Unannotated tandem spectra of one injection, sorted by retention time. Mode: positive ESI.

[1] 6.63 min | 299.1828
very strong at m/z 299.181.
strong at m/z 114.956 158.987 164.907 215.901 282.279 283.202.

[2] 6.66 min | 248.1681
very strong at m/z 124.086.
strong at m/z 80.947.
medium at m/z 90.978 125.095 129.989 137.967 148.083 165.119 166.117 186.885 189.115 206.143 221.072 246.156.

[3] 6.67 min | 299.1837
very strong at m/z 299.183.
strong at m/z 90.979.

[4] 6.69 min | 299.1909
very strong at m/z 80.945 85.100 266.244.
strong at m/z 162.903.

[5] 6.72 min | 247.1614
very strong at m/z 124.087.
medium at m/z 80.946 125.089 155.995 166.111 189.112 206.138.
weak at m/z 129.924 182.975.

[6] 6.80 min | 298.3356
very strong at m/z 80.950 129.992 214.080.
strong at m/z 185.886 252.161 254.180.

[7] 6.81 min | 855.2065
very strong at m/z 855.208.
medium at m/z 355.068 356.071 357.062 371.103 372.096 373.098 431.089 446.124 521.152.
weak at m/z 212.007 223.063 297.080 429.084.

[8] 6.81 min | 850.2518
very strong at m/z 355.069 371.096.
strong at m/z 82.947 239.092 299.057 341.013 356.067 357.070 360.025 372.099 374.093 429.086 445.128 446.116.

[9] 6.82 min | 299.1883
very strong at m/z 299.184.
strong at m/z 145.956 189.893 226.006 233.008 257.129 264.278 276.921.

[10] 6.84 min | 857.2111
very strong at m/z 855.208.
strong at m/z 857.209.
medium at m/z 371.099 542.793.
weak at m/z 149.050 184.883 188.993 206.930 380.062 417.024 434.105 454.100 536.872 770.314.

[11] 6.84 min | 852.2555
very strong at m/z 297.079 299.057 355.071 371.102 446.121.
strong at m/z 223.068 300.078 341.018 347.167 356.066 372.080 429.093 448.110 686.463.

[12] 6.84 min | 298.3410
very strong at m/z 90.975 143.876 172.960 184.884 251.915 256.267 269.122.

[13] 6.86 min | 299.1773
very strong at m/z 80.947 122.066 179.067 185.007 193.105 281.258.

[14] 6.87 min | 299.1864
very strong at m/z 90.975 123.084 255.856 256.256 277.894.

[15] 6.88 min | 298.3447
very strong at m/z 298.346.
medium at m/z 256.259.
weak at m/z 131.073 137.092 184.870 219.096 219.927 231.868 249.003 254.180 254.270 283.178 293.989.

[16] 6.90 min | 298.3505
very strong at m/z 80.946 158.959 184.890 206.074 229.912 253.174 260.161 263.865 294.874.
strong at m/z 242.006.

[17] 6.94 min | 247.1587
very strong at m/z 124.085.
strong at m/z 80.947 206.139 247.161.
medium at m/z 107.971 118.975 125.093 148.086 154.978 189.106 194.864 207.870 212.876.
weak at m/z 228.234.

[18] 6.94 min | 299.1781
very strong at m/z 129.988 169.971 190.116 248.958.
strong at m/z 241.038.

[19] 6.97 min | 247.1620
very strong at m/z 124.085.
strong at m/z 247.162.
medium at m/z 125.066 125.089 141.090 144.109 148.087 149.091 165.110 176.116 189.116 204.088 206.976.
weak at m/z 129.941.

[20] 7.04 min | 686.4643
very strong at m/z 172.978 226.949 288.071 306.846 412.746 486.199 497.704 641.903 644.944 672.815 683.635.
strong at m/z 326.128 558.989 647.999.

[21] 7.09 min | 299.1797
very strong at m/z 299.179.
medium at m/z 90.978 96.922 98.957 142.938 240.905 250.306 252.805 252.853 270.271.

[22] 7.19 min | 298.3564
very strong at m/z 90.979 117.959 196.166 218.020 231.028.
strong at m/z 295.982.

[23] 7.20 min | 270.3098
very strong at m/z 270.313.
medium at m/z 80.947 185.068 229.095.

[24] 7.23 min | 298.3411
very strong at m/z 80.948 90.981.
strong at m/z 138.991 156.977 241.925 245.225 282.072.

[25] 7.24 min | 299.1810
very strong at m/z 299.181.
strong at m/z 80.946.
medium at m/z 90.977 151.002 169.191 175.093 184.981 277.011.

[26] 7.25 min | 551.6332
very strong at m/z 551.629.
strong at m/z 226.948 298.355.
medium at m/z 158.959 184.888 216.927 271.082 311.092 383.790 429.806 483.272 484.837 493.953 549.636.

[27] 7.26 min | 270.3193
very strong at m/z 270.316.
medium at m/z 80.949 186.230 197.060.
weak at m/z 210.993.

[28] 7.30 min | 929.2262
very strong at m/z 929.226.
medium at m/z 226.955 245.944 278.908 285.007 286.829 298.084 397.935 558.890 597.756 631.818 697.528 793.961 802.706.

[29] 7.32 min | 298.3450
very strong at m/z 298.341.
medium at m/z 75.100 85.065 96.923 162.999 186.224 214.973 255.134 283.160.

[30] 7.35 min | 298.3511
very strong at m/z 90.979.
strong at m/z 81.074 156.037 160.079 162.903 179.186 186.215 254.278 257.111 283.035 293.992.

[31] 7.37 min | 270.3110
very strong at m/z 81.069 82.944 148.085.
strong at m/z 201.988.

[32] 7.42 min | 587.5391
very strong at m/z 200.952 585.438.
strong at m/z 138.908 158.962 174.962 182.917 206.892 260.918 266.860 269.863 346.839 393.816 516.998 529.396.

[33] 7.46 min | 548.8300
very strong at m/z 158.963 298.346.
strong at m/z 90.974 179.033 216.918 226.952 299.348 342.860 343.227 344.789 365.970 410.857 414.813 415.771.

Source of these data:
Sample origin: Homo sapiens
Mass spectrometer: maXis
Dataset: DrugMetabolism
MassIVE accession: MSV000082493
